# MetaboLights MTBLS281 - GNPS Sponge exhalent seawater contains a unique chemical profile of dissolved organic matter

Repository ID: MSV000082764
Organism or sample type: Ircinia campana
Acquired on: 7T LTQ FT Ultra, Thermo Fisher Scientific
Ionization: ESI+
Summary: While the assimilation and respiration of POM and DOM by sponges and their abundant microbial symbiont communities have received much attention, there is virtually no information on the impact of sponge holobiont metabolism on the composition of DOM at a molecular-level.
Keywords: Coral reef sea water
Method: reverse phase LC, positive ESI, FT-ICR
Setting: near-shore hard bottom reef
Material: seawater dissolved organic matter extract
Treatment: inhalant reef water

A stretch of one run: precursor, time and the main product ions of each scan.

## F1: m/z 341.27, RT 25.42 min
251.1827 81
267.3011 84
281.0807 237
283.1566 81
285.2601 81
295.1624 100
297.1974 128
298.2502 231
299.2397 99
307.0940 83
313.2646 172
323.1031 999
324.2426 237
326.1985 146

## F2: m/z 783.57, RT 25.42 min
414.0719 234
489.0201 231
493.2229 171
527.1511 303
554.9993 183
561.4774 176
643.2858 408
653.2314 182
737.0924 720
738.9794 543
741.4856 172
756.0049 167
765.0460 999
765.6065 337

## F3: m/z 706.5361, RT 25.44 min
311.8246 183
337.2178 204
543.1454 161
589.7605 215
602.2968 176
606.0442 188
608.0385 165
618.3781 204
645.4155 184
661.9738 136
663.1859 278
670.4444 136
675.1772 229
688.0551 999

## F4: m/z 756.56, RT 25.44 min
352.3310 425
357.2968 435
450.4245 451
458.4473 596
479.1842 546
482.1179 651
540.8896 668
557.4738 529
675.1748 579
688.3299 531
697.4498 999
715.5645 510
719.6652 422
737.9327 519

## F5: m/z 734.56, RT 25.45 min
339.9359 252
375.3860 357
393.2951 623
398.1458 283
508.4083 403
548.4854 419
619.9464 449
644.5677 265
667.2278 398
690.4258 361
698.0035 662
716.1205 785
716.6863 479
717.4448 999

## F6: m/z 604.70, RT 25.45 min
388.2621 132
401.1752 136
417.0992 235
445.1683 155
476.8994 138
530.1949 139
537.1703 135
545.1121 140
559.3924 192
560.3140 247
568.9240 183
577.1952 282
586.1641 383
587.1022 999

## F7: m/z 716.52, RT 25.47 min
381.1471 33
462.1644 23
480.3631 29
567.0902 26
575.5828 999
590.8137 48
628.3406 26
648.0043 54
658.4720 34
672.2249 33
674.1439 25
681.0080 92
698.3364 116
699.1370 24

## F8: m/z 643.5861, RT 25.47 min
217.1899 190
276.1279 158
299.1991 266
370.7735 135
484.3047 143
500.3173 237
506.9602 149
519.1700 125
527.0110 178
574.9846 201
599.3194 410
600.1644 167
607.0577 242
625.1937 999

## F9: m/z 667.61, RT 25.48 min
362.0694 304
459.2157 335
477.3017 249
487.5125 608
531.9464 246
553.9680 305
587.3217 255
608.0769 245
610.9265 246
623.3433 785
635.8625 262
640.3259 269
649.0729 999
650.0178 536

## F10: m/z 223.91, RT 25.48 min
149.0173 94
163.0630 129
164.1136 238
165.0704 298
176.9199 285
178.0693 299
178.9835 175
180.1132 153
180.9953 143
181.9991 180
182.8598 851
205.1458 999
205.9871 810
206.9760 206

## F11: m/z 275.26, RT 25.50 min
88.8919 166
106.8702 490
216.1180 134
217.0665 93
219.0783 101
229.1746 225
230.2124 147
231.1551 214
233.1449 125
245.1726 118
247.0235 199
248.1535 94
257.0620 999
258.0512 349

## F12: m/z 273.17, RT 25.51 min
199.0798 423
202.9134 57
214.1699 78
215.0499 94
228.2354 117
229.2059 185
230.1594 100
231.0637 184
241.0142 999
245.0454 305
255.0932 727
256.1815 187
258.3141 111
259.1544 120

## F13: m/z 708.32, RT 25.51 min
276.9255 430
385.2115 755
386.1711 567
407.0092 544
562.7335 447
589.8840 512
604.8275 617
647.5309 656
649.1124 908
662.4235 505
672.1436 511
673.1793 923
689.7511 769
690.3767 999

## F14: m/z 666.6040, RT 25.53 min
407.0444 215
455.2396 437
468.9742 210
602.4615 535
606.7091 290
609.1542 199
620.0411 289
621.8210 267
622.3256 287
623.2250 467
647.8259 831
648.4383 207
649.1369 999
650.4655 246

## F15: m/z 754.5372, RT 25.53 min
366.3828 63
429.0911 51
540.0917 54
565.0652 43
571.3894 228
578.1184 67
636.3801 55
694.9950 82
695.5078 999
707.9430 162
709.7332 71
711.1661 76
719.3453 41
735.7923 101

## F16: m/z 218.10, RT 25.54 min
125.9906 301
136.0831 182
167.9359 929
173.0568 197
174.0408 186
175.1007 178
176.0456 372
176.9861 554
186.0762 443
189.2374 206
190.0485 377
191.0218 148
199.9864 999
201.0904 302

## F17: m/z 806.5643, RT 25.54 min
296.1730 999
418.9790 408
444.9345 505
504.5310 395
535.2380 547
615.2311 404
618.8381 676
620.4787 445
718.0959 362
744.9302 467
760.8278 440
766.2408 562
778.3867 390
788.7238 638

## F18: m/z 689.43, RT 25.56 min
351.2157 253
427.4724 167
555.4850 239
557.0894 159
584.3899 168
590.1242 155
629.1805 225
632.1660 212
643.2088 508
645.3306 353
653.0515 167
670.9788 999
671.7132 303
675.4127 166

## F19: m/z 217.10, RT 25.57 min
80.8755 231
133.0518 125
147.0798 217
160.0373 191
173.1378 122
174.1331 212
175.0264 485
175.8979 739
188.0018 142
189.2400 999
195.9992 149
199.0405 984
200.1203 452
202.1514 245

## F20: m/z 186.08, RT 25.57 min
83.9955 31
87.9926 53
98.1020 54
116.0783 33
125.8891 166
127.1180 78
130.0872 75
137.9133 86
139.9712 62
141.9528 153
144.1568 344
145.0625 59
158.0013 32
167.9777 999

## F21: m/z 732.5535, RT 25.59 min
348.3508 406
413.4731 563
484.9626 452
576.4204 864
586.2639 488
626.1600 510
652.7490 648
656.4104 596
664.3851 427
686.3224 462
696.2433 549
700.2157 864
714.8175 999
715.4555 610

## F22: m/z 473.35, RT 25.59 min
313.0479 53
357.1673 45
375.1512 55
394.9975 47
405.1624 77
413.2675 999
428.1796 49
429.0764 76
430.8081 337
431.3291 855
445.0399 46
455.1234 365
456.3823 142
457.4849 77

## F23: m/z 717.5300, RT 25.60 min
285.9844 79
320.9050 78
410.4021 74
442.1238 97
529.9633 97
548.5032 71
576.4918 999
602.0057 89
659.1101 133
673.4863 109
683.6328 189
699.6003 185
700.2820 326
707.9807 82

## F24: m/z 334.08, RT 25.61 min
244.0762 114
264.1094 92
274.2536 132
275.2637 97
288.1693 161
289.2058 172
290.2211 174
291.3250 136
298.0740 144
302.1657 98
306.1765 153
315.1873 289
316.1136 999
317.1294 93

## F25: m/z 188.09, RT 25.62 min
84.0204 146
99.9421 75
125.9400 999
129.0529 120
142.1135 92
143.1056 67
145.1677 83
146.1207 200
147.0720 106
151.9513 82
160.1999 368
169.9697 629
171.0546 184
173.1569 217

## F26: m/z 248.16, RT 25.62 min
123.8366 81
136.0675 82
187.9557 144
189.1042 211
190.1353 63
192.0673 82
202.0731 234
203.1166 88
205.0520 270
206.2532 287
217.2126 72
220.1182 181
230.1125 999
231.1055 356

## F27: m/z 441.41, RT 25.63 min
315.3900 115
347.1901 119
379.2608 182
380.2787 227
381.0601 164
395.2496 146
396.0429 199
397.0215 777
398.1748 230
398.9120 131
405.1783 148
413.2977 468
423.1933 999
424.3135 556

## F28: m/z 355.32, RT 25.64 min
255.2005 50
295.2591 112
296.1518 91
297.1480 87
310.2171 46
311.3137 145
313.1915 532
314.1979 999
327.0044 58
328.2845 81
331.0453 184
332.1509 206
337.0786 421
338.2780 169

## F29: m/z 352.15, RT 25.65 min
278.9638 129
291.1996 147
292.2072 112
293.0025 97
306.1693 207
308.1747 170
309.2377 92
310.0901 175
316.1798 156
320.1580 122
324.2330 139
333.2092 253
334.1846 999
335.0380 238

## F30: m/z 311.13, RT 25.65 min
247.0339 106
250.8861 100
251.9466 63
257.0992 56
265.1750 98
267.1109 177
268.2980 85
269.1910 94
275.0840 145
281.1699 67
283.2409 55
293.0881 999
294.1811 168
296.3475 60

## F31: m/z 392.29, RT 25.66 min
149.0684 235
150.0173 136
262.1915 111
280.1409 259
320.0923 123
332.0396 236
334.1528 192
348.0944 201
356.2878 108
357.1744 109
360.2347 260
362.3010 132
374.0911 999
375.1401 332

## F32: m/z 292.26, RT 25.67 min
219.1638 999
228.2035 29
232.2604 43
236.0922 26
246.0396 45
247.1453 52
247.9927 39
249.0898 33
250.1604 36
251.0048 27
264.0214 64
274.1358 260
275.0828 112
277.1643 31

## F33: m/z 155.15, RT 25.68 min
72.9775 999
84.0127 42
95.0198 55
95.9485 55
99.0011 48
109.0215 42
110.9494 75
112.9973 213
113.8713 819
126.1243 48
127.0770 138
134.0887 44
137.1292 208
138.0981 125

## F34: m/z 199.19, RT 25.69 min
80.8763 458
81.9847 212
82.9542 354
83.9349 261
97.0515 480
100.9252 256
107.9974 355
110.9802 687
115.0342 225
120.8491 398
139.1277 276
163.0151 311
181.0153 999
182.0282 397

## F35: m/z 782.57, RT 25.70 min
324.1689 290
326.3519 580
411.1475 504
452.3116 346
457.0891 306
543.7599 281
577.2387 299
628.2662 302
666.6848 426
714.8990 348
726.0991 343
738.3846 330
739.2323 327
764.3743 999

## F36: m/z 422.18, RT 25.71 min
239.0972 128
302.0461 124
337.2079 129
363.0500 146
376.1256 166
377.1828 223
378.1538 466
379.2067 168
393.3886 154
394.2600 204
395.2052 150
403.2366 522
404.2047 999
405.0157 140

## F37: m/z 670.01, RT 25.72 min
279.1570 137
400.7479 179
437.2328 184
510.4467 204
511.1287 156
513.4512 192
520.3665 182
526.8694 136
541.3297 137
599.6061 181
626.1287 151
651.3898 999
652.4791 451
653.0836 132

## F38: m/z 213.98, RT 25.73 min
80.9976 71
154.0620 167
158.0349 191
169.2122 89
172.1054 264
172.8781 999
182.0789 150
185.1264 147
185.9807 256
195.0305 247
196.1616 756
197.0362 75
198.1615 97
198.9769 129

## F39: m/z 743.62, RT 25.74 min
420.9970 323
448.2237 408
455.8374 428
553.2665 390
584.3026 371
616.9268 628
618.4825 422
653.2291 535
686.3892 399
697.1741 953
699.2250 379
724.5797 461
725.2785 999
726.3524 814

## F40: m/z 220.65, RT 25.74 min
150.0675 158
162.1204 130
164.1640 111
175.0600 221
176.0753 115
177.1579 186
178.0870 554
179.0862 247
191.1592 179
192.2135 206
192.9946 144
202.0289 999
203.1153 896
204.0974 424

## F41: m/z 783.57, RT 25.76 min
471.4292 329
486.2138 344
489.0739 379
526.0588 787
539.7347 348
543.1869 391
565.1629 360
629.4294 329
639.5765 368
680.6709 355
722.2676 429
752.1302 386
754.8647 771
765.1383 999

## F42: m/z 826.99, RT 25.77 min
351.2839 168
398.0107 210
413.2367 176
421.8985 304
448.8126 303
476.4548 169
492.3226 285
572.3646 283
666.2238 286
729.0928 301
766.6806 226
782.0329 308
782.9359 299
809.2199 999

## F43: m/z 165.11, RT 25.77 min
72.0516 43
82.9212 276
95.0606 37
102.9497 29
106.9213 37
109.0913 27
118.8385 47
119.9133 61
122.9937 138
124.1040 961
137.0392 150
145.0106 35
146.9840 310
148.1513 999

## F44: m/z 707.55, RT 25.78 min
321.8412 168
413.3502 202
419.3565 187
451.5169 176
547.2067 343
605.2376 259
635.9620 219
645.3458 193
661.0453 559
662.1177 288
663.6176 184
668.7522 254
689.2924 999
690.3961 177

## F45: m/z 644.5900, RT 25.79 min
356.3290 236
363.1342 303
368.9940 261
570.3221 243
580.9032 259
585.6262 209
598.2988 335
601.2962 263
607.2756 242
607.8480 294
616.8127 332
626.3198 917
627.3066 999
628.4889 311

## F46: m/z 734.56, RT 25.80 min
347.1946 522
358.0054 677
425.0700 570
489.1568 452
549.1805 402
559.5833 383
571.1309 514
602.3111 651
630.5202 343
690.2144 380
690.8478 999
716.0235 697
716.7517 897
717.3256 382

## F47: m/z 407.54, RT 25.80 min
203.9726 137
309.1244 134
323.1735 120
347.2661 138
348.2529 276
349.1408 146
361.1277 216
363.1784 246
364.1656 271
365.2328 168
379.2701 214
380.2744 178
389.1440 999
390.1599 600

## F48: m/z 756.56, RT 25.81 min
372.9234 489
427.0484 292
436.2586 444
453.4064 409
569.2900 335
636.0052 371
698.9293 367
701.8765 344
720.1874 397
724.3314 722
737.9988 791
738.6856 765
739.3998 999
747.0669 351

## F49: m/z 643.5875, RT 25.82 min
317.1981 279
437.3946 260
459.0101 394
507.2976 438
518.3276 365
579.0273 447
581.4415 250
585.3069 318
598.2302 618
599.2866 604
600.1724 661
608.2258 382
625.1443 613
626.0396 999

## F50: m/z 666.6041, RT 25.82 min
426.1430 177
440.7325 243
455.3683 225
459.1660 268
465.0383 227
469.2242 213
505.4097 544
581.4036 208
624.1720 277
631.6042 159
639.1572 214
648.8932 999
649.7413 217
650.3025 153

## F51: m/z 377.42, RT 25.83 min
253.9149 80
259.0477 118
316.1236 112
317.1483 87
319.1266 168
331.2234 268
332.2247 170
333.2961 228
334.0882 252
341.1876 188
350.1905 256
359.1258 999
360.1939 519
361.4084 92

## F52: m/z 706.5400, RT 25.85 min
282.0533 318
385.7554 307
389.1431 338
392.1476 294
415.0630 335
589.9603 440
592.2812 312
593.0037 284
597.7158 337
643.8586 503
662.3053 828
663.7240 400
688.1709 999
689.0756 532

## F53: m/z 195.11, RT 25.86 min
85.0782 71
134.9838 115
136.1250 147
138.9955 85
149.1088 96
152.1382 115
152.8990 263
154.0341 115
163.1009 138
167.1418 137
177.0340 535
178.1459 272
180.0619 89
195.1131 999

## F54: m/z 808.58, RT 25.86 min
333.0838 390
382.7220 191
440.4558 326
488.4138 168
520.2644 279
529.2620 267
537.3503 168
553.5150 260
587.1653 359
698.0771 161
739.6824 287
746.4019 219
764.1318 301
790.2834 999

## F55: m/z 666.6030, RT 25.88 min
414.4470 201
478.1436 191
480.3515 239
581.4941 190
595.3827 237
602.3354 226
605.3787 311
620.2609 278
622.3380 394
623.4830 215
631.3890 181
639.5195 182
648.1716 999
649.1718 422

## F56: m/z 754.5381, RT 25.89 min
280.8742 96
387.2930 92
425.1280 176
461.4011 83
485.4275 84
503.4922 116
567.3839 145
572.4701 91
686.9871 95
694.0622 128
695.1814 155
696.3511 999
713.2784 113
737.2216 260

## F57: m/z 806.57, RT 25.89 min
401.0685 519
457.1392 379
510.1800 265
514.0803 201
524.2278 355
541.7291 235
588.9037 326
602.8889 530
725.8459 217
748.8654 301
750.4002 344
759.6547 227
760.2095 358
788.2856 999

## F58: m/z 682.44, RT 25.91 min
393.9835 234
469.7755 249
478.7187 233
553.1926 309
554.3315 278
603.7783 385
623.5372 243
638.3313 267
654.7665 473
655.6714 217
663.5065 498
664.2184 999
664.9249 631
665.4474 317

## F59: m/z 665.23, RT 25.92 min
290.1526 139
512.2142 151
515.4337 155
519.2996 107
537.1716 240
561.0630 153
564.0784 122
608.7745 125
621.3177 284
623.4612 233
628.6467 300
637.2802 112
638.6077 169
647.2356 999

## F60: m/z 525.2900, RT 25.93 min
397.1778 110
444.5387 254
445.3401 197
463.3669 343
465.1415 181
467.2232 183
471.2722 115
481.2192 435
493.4662 140
497.3954 164
506.5494 149
507.2946 999
508.1277 235
510.1677 109

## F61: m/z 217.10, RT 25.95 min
90.9046 148
146.9898 238
158.0500 303
161.9759 180
172.0606 343
173.1062 255
173.9950 409
175.0296 999
175.8567 461
180.9692 186
188.1848 162
189.0720 935
200.0557 470
202.1569 415

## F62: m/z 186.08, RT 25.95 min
59.8922 64
97.9948 93
125.9546 249
127.0802 128
130.1516 62
138.1339 136
140.0079 55
142.1670 41
143.1158 59
144.0500 246
144.8370 38
150.1483 31
158.1383 77
167.9019 999

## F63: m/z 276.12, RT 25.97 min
190.1901 86
202.1357 112
216.0813 136
217.1656 154
220.0848 83
230.2036 155
231.1357 88
232.1447 256
233.1297 95
234.0630 107
248.1342 166
257.2262 128
258.0970 999
258.9934 161

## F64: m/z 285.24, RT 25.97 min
217.0549 110
225.0244 47
225.9693 50
235.1091 134
239.0445 59
240.1926 65
241.0835 103
242.9720 109
253.1029 999
257.1512 139
258.1851 80
267.0601 441
268.1508 110
271.1496 76

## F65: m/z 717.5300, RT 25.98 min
310.1379 122
393.2205 97
439.2917 137
551.5460 167
576.4387 999
619.9314 217
638.7422 118
673.1678 152
675.0985 105
679.1295 147
681.9165 98
687.2946 115
698.9723 342
699.4929 168

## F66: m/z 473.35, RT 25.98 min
286.0748 46
357.2115 56
400.0018 41
413.2936 989
415.4010 39
426.9638 46
429.1401 63
430.4327 241
431.1779 999
437.3177 53
445.1320 59
446.0493 55
455.2373 321
456.1579 110

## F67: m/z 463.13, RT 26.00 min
279.1665 157
331.0645 154
337.1680 219
378.2157 188
379.0992 192
402.2417 237
403.2559 179
404.2981 174
417.3122 355
418.1102 401
419.3438 301
444.4201 999
445.3314 732
446.2490 323

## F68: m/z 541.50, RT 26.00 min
259.1619 268
419.3082 276
420.0789 282
423.9944 251
461.9704 339
482.3413 456
483.2941 297
497.1163 510
497.8188 420
501.0421 328
506.3269 347
523.3998 999
524.2309 509
532.1006 246

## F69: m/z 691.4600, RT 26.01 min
433.3844 244
446.7654 162
451.0312 223
463.3355 999
507.3984 193
560.3140 150
623.2174 150
641.3178 162
644.8651 172
647.4376 170
648.0058 260
654.8719 261
673.0455 684
674.3357 319

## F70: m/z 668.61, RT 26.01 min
354.9237 366
371.3031 276
407.0619 320
481.7622 430
517.7899 409
587.2468 396
608.4467 374
609.3593 475
632.6000 466
633.4582 314
639.5298 285
650.3475 999
650.9308 490
651.4709 339

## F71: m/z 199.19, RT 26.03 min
80.8787 274
82.9990 264
83.8720 122
95.0932 127
96.0124 106
96.9699 223
110.9650 205
138.9101 155
153.1046 189
157.1119 148
163.2003 124
171.0365 257
181.0043 999
181.8898 269

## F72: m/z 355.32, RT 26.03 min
295.0983 172
295.9853 110
311.2719 123
312.2141 112
313.2128 942
314.1965 999
319.2341 77
327.2323 69
328.2465 68
331.0476 358
332.0499 377
337.0471 452
338.1080 345
339.0919 72

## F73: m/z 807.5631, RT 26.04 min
377.4481 353
432.3387 146
457.2635 232
480.1267 155
481.2047 358
495.2977 145
517.3499 125
534.2977 134
587.5461 173
688.2582 141
708.8259 333
733.1322 157
774.7612 217
789.1082 999

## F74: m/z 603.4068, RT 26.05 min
375.2274 113
393.0938 14
462.3670 14
515.2492 17
518.5626 14
522.9193 14
556.6502 23
557.1781 22
559.1936 24
560.2428 19
567.4795 19
585.1310 76
586.3207 22
603.3990 999

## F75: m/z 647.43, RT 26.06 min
419.2781 698
431.1785 186
431.7576 210
459.9976 192
497.1874 193
510.9921 348
521.5082 228
553.5355 288
601.0380 236
603.2745 214
604.3650 331
611.1503 248
629.2279 999
629.9761 232

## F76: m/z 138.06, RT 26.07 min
68.9259 515
69.9851 123
81.9795 260
94.0913 178
94.8767 44
96.9018 999
109.9201 750
119.9784 180
121.1178 201
129.0278 105

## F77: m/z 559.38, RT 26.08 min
331.2053 42
405.3390 22
469.3614 27
484.3938 35
499.1612 31
513.0220 27
515.3698 73
516.7093 26
523.3929 26
524.4377 28
531.4321 34
541.0743 165
542.1272 59
559.3754 999

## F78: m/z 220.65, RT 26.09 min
160.9377 215
164.0674 218
173.9934 194
175.0452 194
176.1244 245
177.1738 185
178.0251 263
178.9919 223
192.1359 268
193.0656 151
202.0559 868
203.0394 999
204.0326 581
205.1867 151

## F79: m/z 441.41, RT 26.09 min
256.8440 122
372.8153 155
379.1153 110
383.1769 144
394.8403 151
397.1277 470
398.0878 486
399.1425 138
404.9973 313
412.4002 126
413.0807 154
423.1693 999
424.1887 452
425.0100 114

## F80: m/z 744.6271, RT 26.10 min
312.2387 194
371.1143 260
470.9141 177
478.3398 258
480.3732 190
517.8812 185
579.2940 203
676.4866 186
698.3107 313
699.2162 186
700.1578 517
707.1316 192
726.2976 649
727.2965 999

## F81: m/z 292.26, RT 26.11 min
218.1602 28
219.1270 999
230.0614 33
231.0234 30
233.1432 37
236.1591 57
246.1264 58
247.1827 50
248.1382 55
264.1149 65
265.0088 58
274.1042 365
275.1499 164
276.1138 35

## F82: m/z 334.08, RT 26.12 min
188.0992 69
271.0503 112
275.1773 70
287.0509 130
288.0050 119
289.2568 119
290.1387 124
297.0611 70
298.2494 80
305.2709 140
306.1881 151
315.1598 197
316.1744 999
317.1052 121

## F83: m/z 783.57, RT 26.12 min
291.1786 194
409.1713 515
453.3868 291
465.5153 230
474.9761 426
551.0729 255
600.8230 175
607.1349 235
623.2758 255
647.0486 239
651.3447 173
701.0071 175
765.4869 999
766.2813 391

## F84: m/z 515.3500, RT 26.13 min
287.1365 103
411.2781 63
433.3149 47
447.2048 48
454.1553 115
457.3201 60
469.1106 80
470.3815 43
471.2474 161
472.3074 53
479.1143 110
497.1522 433
498.0788 96
515.3552 999

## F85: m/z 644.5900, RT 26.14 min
303.3676 120
384.2835 109
472.4416 149
518.9512 108
555.9642 154
564.9788 118
581.0773 125
587.0677 135
600.0823 288
601.5320 307
608.1591 126
609.2182 163
626.3004 999
626.9264 261

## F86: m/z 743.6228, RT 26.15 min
341.0873 157
384.3464 145
545.2303 178
592.3093 168
638.3618 148
645.1396 155
662.6644 307
683.2367 245
697.3527 128
700.6128 157
707.3047 159
725.0912 999
725.6490 171
726.1786 337

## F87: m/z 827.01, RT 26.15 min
497.2110 999
517.0584 596
529.1564 368
629.2243 464
640.9983 374
681.3450 510
707.2809 431
758.2457 445
764.3174 598
781.8969 375
790.7658 499
798.4186 474
807.9188 714
809.1263 877

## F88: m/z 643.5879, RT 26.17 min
375.1465 192
378.1047 145
419.0161 152
497.4599 139
516.9096 163
527.0731 147
584.2330 156
585.3057 167
599.1486 199
600.3865 336
625.0972 999
625.7937 524
626.3979 172
627.2108 141

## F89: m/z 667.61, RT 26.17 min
343.1932 265
397.0193 201
405.1765 263
425.0679 142
517.1656 158
607.2889 224
611.2769 231
621.3381 201
624.4661 130
626.6521 179
631.1665 196
640.1757 232
649.2520 999
650.3498 338

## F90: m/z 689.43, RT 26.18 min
319.3821 352
345.2777 332
483.2008 355
513.0649 628
547.3289 401
570.0078 294
573.4005 382
603.1184 320
609.3954 697
645.0516 529
652.9525 591
656.9114 340
670.6801 638
671.3034 999

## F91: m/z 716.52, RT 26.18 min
338.8990 54
372.8560 70
434.2394 47
544.2875 67
574.8232 90
575.4636 999
601.5723 57
635.6930 107
671.6432 86
672.4771 104
680.1689 125
684.9489 94
698.1452 287
699.4189 81
